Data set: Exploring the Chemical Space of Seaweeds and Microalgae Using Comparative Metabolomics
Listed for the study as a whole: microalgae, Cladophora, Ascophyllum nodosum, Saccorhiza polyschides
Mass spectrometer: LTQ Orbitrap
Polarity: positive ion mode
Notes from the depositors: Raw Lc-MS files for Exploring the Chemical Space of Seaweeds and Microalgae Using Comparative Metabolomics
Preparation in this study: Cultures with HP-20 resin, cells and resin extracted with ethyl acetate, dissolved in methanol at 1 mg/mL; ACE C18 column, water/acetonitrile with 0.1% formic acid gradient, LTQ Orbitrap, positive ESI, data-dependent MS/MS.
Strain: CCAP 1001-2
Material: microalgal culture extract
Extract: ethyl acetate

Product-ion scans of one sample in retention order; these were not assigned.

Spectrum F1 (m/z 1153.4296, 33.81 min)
813.110 (317), 814.114 (136), 815.108 (180), 816.109 (57), 871.572 (48), 872.127 (135), 873.131 (999), 874.133 (466), 875.130 (513), 876.131 (145), 974.587 (35), 1094.007 (39)

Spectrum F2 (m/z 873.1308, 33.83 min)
533.256 (61), 592.266 (49), 593.276 (126), 791.204 (33), 793.208 (42), 812.114 (50), 813.109 (999), 814.113 (425), 815.109 (46), 841.107 (35)

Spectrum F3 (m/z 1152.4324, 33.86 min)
811.112 (40), 812.117 (68), 813.110 (305), 814.115 (145), 815.109 (171), 871.133 (122), 871.573 (45), 872.133 (334), 873.131 (999), 874.133 (473), 875.131 (408), 974.549 (50), 1094.355 (64)

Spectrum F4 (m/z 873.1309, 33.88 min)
533.255 (70), 534.258 (34), 592.269 (49), 593.275 (159), 594.278 (57), 793.207 (36), 812.115 (235), 813.110 (999), 814.113 (444), 815.109 (65), 855.122 (41)

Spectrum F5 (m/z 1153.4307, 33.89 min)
813.110 (309), 814.114 (146), 815.109 (181), 816.110 (65), 871.575 (44), 872.127 (143), 873.131 (999), 874.134 (461), 875.130 (504), 876.133 (154), 974.578 (45), 1094.825 (73)

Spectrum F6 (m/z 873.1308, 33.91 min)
449.130 (42), 533.255 (59), 592.266 (38), 593.275 (136), 594.280 (49), 793.203 (57), 812.113 (50), 813.109 (999), 814.113 (390), 815.109 (84), 845.133 (43)

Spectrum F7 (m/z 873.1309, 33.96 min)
533.255 (77), 592.267 (47), 593.275 (142), 594.277 (48), 793.204 (48), 812.113 (38), 813.110 (999), 814.113 (422), 815.109 (76), 845.136 (32), 855.122 (40)

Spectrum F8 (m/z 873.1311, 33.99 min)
449.123 (36), 533.255 (81), 593.275 (158), 594.280 (65), 793.210 (44), 805.030 (32), 812.115 (222), 813.110 (999), 814.113 (420), 815.106 (76), 855.124 (52)

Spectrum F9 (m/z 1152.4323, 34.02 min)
812.114 (84), 813.110 (343), 814.114 (136), 815.110 (143), 871.132 (127), 871.572 (39), 872.132 (306), 873.131 (999), 874.133 (420), 875.130 (377), 974.606 (51), 1095.276 (40)

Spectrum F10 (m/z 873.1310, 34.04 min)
294.068 (33), 449.130 (46), 533.254 (69), 592.267 (48), 593.276 (144), 594.280 (70), 793.209 (53), 812.115 (203), 813.110 (999), 814.114 (419), 815.116 (50), 855.124 (48)

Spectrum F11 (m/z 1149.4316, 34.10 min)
449.132 (51), 646.756 (31), 811.113 (360), 812.117 (131), 870.126 (146), 871.134 (999), 872.136 (359), 974.553 (99), 1010.541 (51), 1093.915 (90), 1126.814 (35)

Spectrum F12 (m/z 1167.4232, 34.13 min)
449.137 (91), 869.119 (221), 871.116 (647), 872.121 (154), 887.127 (156), 889.128 (341), 890.134 (105), 974.567 (226), 1010.564 (95), 1094.378 (301), 1147.413 (540), 1148.417 (360), 1149.412 (999), 1150.417 (493)

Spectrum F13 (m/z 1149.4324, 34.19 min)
329.980 (30), 449.138 (60), 811.112 (392), 812.115 (156), 869.115 (35), 870.127 (157), 871.134 (999), 872.136 (400), 974.564 (100), 1010.557 (67), 1090.910 (35), 1095.040 (155), 1095.192 (33)

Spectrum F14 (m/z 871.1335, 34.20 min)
257.039 (46), 294.274 (51), 329.974 (52), 389.304 (59), 402.765 (44), 449.136 (72), 592.266 (48), 593.275 (112), 646.754 (46), 715.748 (52), 724.422 (51), 811.113 (999), 812.115 (395), 838.787 (43)

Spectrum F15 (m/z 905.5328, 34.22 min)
257.015 (39), 294.170 (35), 329.971 (31), 389.298 (33), 449.125 (52), 567.216 (376), 568.219 (98), 605.550 (39), 626.230 (79), 627.238 (999), 628.241 (276), 646.742 (33), 805.020 (52), 886.555 (93)

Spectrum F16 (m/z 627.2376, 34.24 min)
201.257 (58), 203.981 (65), 204.066 (255), 204.151 (54), 329.978 (55), 335.383 (58), 418.941 (65), 449.144 (103), 503.247 (59), 538.104 (61), 567.216 (999), 568.219 (218), 581.245 (53), 591.262 (58)

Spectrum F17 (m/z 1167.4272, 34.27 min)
869.119 (183), 870.122 (98), 871.116 (446), 872.121 (202), 887.128 (160), 889.125 (315), 890.127 (94), 974.579 (181), 1010.547 (98), 1095.524 (153), 1147.414 (451), 1148.417 (356), 1149.413 (999), 1150.414 (414)

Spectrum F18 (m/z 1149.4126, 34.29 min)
389.314 (58), 449.144 (77), 646.773 (71), 743.904 (49), 805.028 (61), 869.117 (549), 870.122 (206), 871.116 (999), 872.119 (243), 974.567 (192), 1010.574 (92), 1087.411 (67), 1095.551 (128), 1122.794 (52)

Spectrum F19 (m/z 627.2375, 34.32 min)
201.258 (54), 204.064 (274), 204.149 (57), 257.070 (69), 294.005 (54), 294.072 (70), 449.150 (121), 449.284 (49), 459.216 (62), 472.948 (53), 499.591 (55), 538.106 (54), 567.216 (999), 568.220 (303)

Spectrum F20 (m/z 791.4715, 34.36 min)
489.247 (999), 490.250 (207), 543.294 (364), 544.298 (101)

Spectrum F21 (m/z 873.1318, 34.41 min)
533.256 (69), 592.268 (40), 593.275 (147), 594.280 (53), 805.038 (34), 811.106 (35), 812.114 (237), 813.111 (999), 814.115 (350), 855.124 (48)

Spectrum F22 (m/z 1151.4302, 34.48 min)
811.112 (159), 812.116 (83), 813.111 (370), 814.115 (144), 870.127 (56), 871.134 (506), 871.576 (39), 872.133 (304), 873.132 (999), 874.135 (329), 974.578 (57), 1095.478 (52), 1128.420 (47)

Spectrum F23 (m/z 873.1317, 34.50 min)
389.331 (34), 449.133 (39), 533.255 (58), 592.271 (49), 593.276 (180), 594.280 (76), 791.209 (39), 805.039 (40), 812.115 (239), 813.110 (999), 814.115 (331), 828.137 (31), 855.115 (44)

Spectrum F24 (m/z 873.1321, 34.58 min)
449.152 (39), 533.256 (49), 592.269 (50), 593.276 (148), 594.282 (42), 646.780 (41), 791.211 (34), 812.114 (245), 813.110 (999), 814.113 (345), 842.753 (30), 845.137 (34)

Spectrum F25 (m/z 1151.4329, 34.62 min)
811.112 (178), 812.116 (71), 813.111 (354), 814.114 (135), 870.127 (51), 871.134 (528), 871.571 (41), 872.133 (326), 873.132 (999), 874.135 (326), 974.605 (44), 1094.109 (58), 1127.013 (32)

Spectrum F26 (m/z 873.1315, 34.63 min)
329.981 (36), 389.327 (33), 449.143 (52), 533.255 (79), 592.269 (42), 593.276 (135), 594.282 (59), 646.766 (38), 793.198 (32), 805.037 (42), 812.116 (237), 813.111 (999), 814.115 (401)

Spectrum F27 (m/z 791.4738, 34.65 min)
294.215 (49), 305.029 (51), 306.314 (43), 316.332 (52), 342.032 (43), 389.312 (58), 449.148 (103), 470.303 (44), 489.247 (999), 490.250 (191), 494.253 (43), 543.294 (356), 544.295 (71), 708.136 (41)

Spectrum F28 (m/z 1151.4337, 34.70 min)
811.112 (161), 812.116 (79), 813.111 (382), 814.115 (125), 870.124 (62), 871.134 (559), 871.572 (38), 872.132 (308), 873.132 (999), 874.135 (356), 974.606 (47), 1094.853 (105)

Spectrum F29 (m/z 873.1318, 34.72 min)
389.336 (34), 449.148 (48), 533.256 (51), 592.269 (55), 593.276 (156), 594.280 (65), 805.038 (31), 812.116 (204), 813.111 (999), 814.114 (358), 855.119 (36)

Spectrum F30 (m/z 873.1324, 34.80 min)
449.144 (36), 533.256 (50), 592.267 (43), 593.277 (177), 594.280 (39), 812.116 (239), 813.111 (999), 814.115 (343), 855.121 (32)
